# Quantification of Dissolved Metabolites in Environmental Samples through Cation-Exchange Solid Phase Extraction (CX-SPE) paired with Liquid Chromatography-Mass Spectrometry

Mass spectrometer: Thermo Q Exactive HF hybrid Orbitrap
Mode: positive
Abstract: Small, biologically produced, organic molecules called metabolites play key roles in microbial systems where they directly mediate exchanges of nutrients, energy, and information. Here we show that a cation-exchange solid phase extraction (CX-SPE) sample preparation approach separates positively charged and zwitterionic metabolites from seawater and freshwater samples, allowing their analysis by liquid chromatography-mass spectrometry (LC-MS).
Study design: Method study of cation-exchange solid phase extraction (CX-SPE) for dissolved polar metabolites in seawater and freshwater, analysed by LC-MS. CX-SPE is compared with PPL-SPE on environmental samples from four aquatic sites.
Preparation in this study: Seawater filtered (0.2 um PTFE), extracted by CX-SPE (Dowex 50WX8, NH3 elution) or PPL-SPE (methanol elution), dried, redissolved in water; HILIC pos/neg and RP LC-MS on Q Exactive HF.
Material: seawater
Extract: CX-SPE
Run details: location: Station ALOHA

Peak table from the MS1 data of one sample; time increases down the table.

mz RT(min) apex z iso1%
186.113 3.11 2.8e4 - -
88.051 3.11 2.5e4 - -
96.058 3.11 2.1e4 - -
411.261 3.11 1.9e4 - -
227.212 3.12 9.3e4 - -
131.076 3.12 6.7e4 - -
377.042 3.12 4.4e4 - -
225.101 3.12 3.9e4 - -
126.078 3.12 3.6e4 - -
371.092 3.12 3.2e4 - -
391.190 3.12 2.9e4 - -
475.298 3.12 2.8e4 - -
236.082 3.12 2.6e4 - -
131.163 3.12 2.5e4 - -
158.081 3.12 2.4e4 - -
588.131 3.12 2.4e4 - -
566.149 3.12 2.4e4 - -
110.080 3.12 2.3e4 - -
280.170 3.12 2.2e4 - -
175.098 3.12 1.9e4 - -
120.056 3.14 4.4e4 - -
216.124 3.14 2.4e4 - -
97.065 3.15 2.9e4 - -
399.347 3.15 2.6e4 - -
283.107 3.15 2.4e4 - -
103.087 3.17 8.8e4 - -
148.097 3.17 2.9e4 - -
227.301 3.17 2.8e4 - -
156.113 3.17 2.5e4 - -
154.032 3.17 2.4e4 - -
174.055 3.17 2.3e4 - -
366.211 3.17 2.2e4 - -
86.097 3.17 2.2e4 - -
358.163 3.17 2.1e4 - -
84.045 3.17 2.0e4 - -
393.291 3.17 1.8e4 - -
175.039 3.18 7.6e4 - -
183.113 3.18 2.4e4 - -
214.180 3.18 1.8e4 - -
344.228 3.20 2.4e4 - -
216.066 3.20 2.0e4 - -
232.062 3.22 3.0e4 - -
252.049 3.22 2.5e4 - -
247.166 3.22 2.3e4 - -
294.033 3.23 2.9e4 - -
167.045 3.23 2.4e4 - -
267.134 3.23 1.9e4 - -
313.143 3.25 2.2e4 - -
153.102 3.27 2.4e4 - -
484.058 3.27 2.3e4 - -
414.990 3.28 2.4e4 - -
346.154 3.30 3.3e4 - -
178.058 3.30 2.8e4 - -
201.124 3.30 2.1e4 - -
144.928 3.30 2.0e4 - -
506.206 3.30 2.0e4 - -
255.207 3.30 1.7e4 - -
135.102 3.30 1.7e4 - -
105.045 3.31 1.2e5 - -
156.066 3.31 6.1e4 - -
407.050 3.31 3.0e4 - -
237.123 3.31 2.7e4 - -
134.071 3.31 2.5e4 - -
178.986 3.31 2.4e4 - -
108.081 3.31 2.0e4 - -
88.022 3.31 2.0e4 - -
184.097 3.31 1.8e4 - -
188.128 3.33 2.9e4 - -
122.043 3.33 2.9e4 - -
259.166 3.33 2.3e4 - -
113.060 3.34 2.4e4 - -
299.160 3.34 2.2e4 - -
124.076 3.36 1.5e5 - -
503.124 3.36 4.0e4 - -
398.126 3.36 2.9e4 - -
216.124 3.36 2.4e4 - -
212.900 3.36 1.9e4 - -
227.297 3.38 2.2e4 - -
61.062 3.38 2.0e4 - -
198.149 3.39 3.0e4 - -
208.170 3.39 2.8e4 - -
208.097 3.39 2.8e4 - -
123.081 3.39 2.7e4 - -
680.481 3.39 2.6e4 - -
141.114 3.39 2.1e4 - -
467.147 3.39 2.1e4 - -
217.107 3.39 2.1e4 - -
207.124 3.39 2.1e4 - -
161.096 3.39 2.1e4 - -
386.977 3.41 1.9e4 - -
163.087 3.42 2.1e4 - -
708.512 3.42 2.1e4 - -
105.034 3.42 2.0e4 - -
411.261 3.44 3.0e4 - -
345.181 3.44 2.5e4 - -
382.201 3.44 2.4e4 - -
421.234 3.44 2.4e4 - -
475.298 3.44 2.2e4 - -
140.054 3.44 2.1e4 - -
370.186 3.44 1.9e4 - -
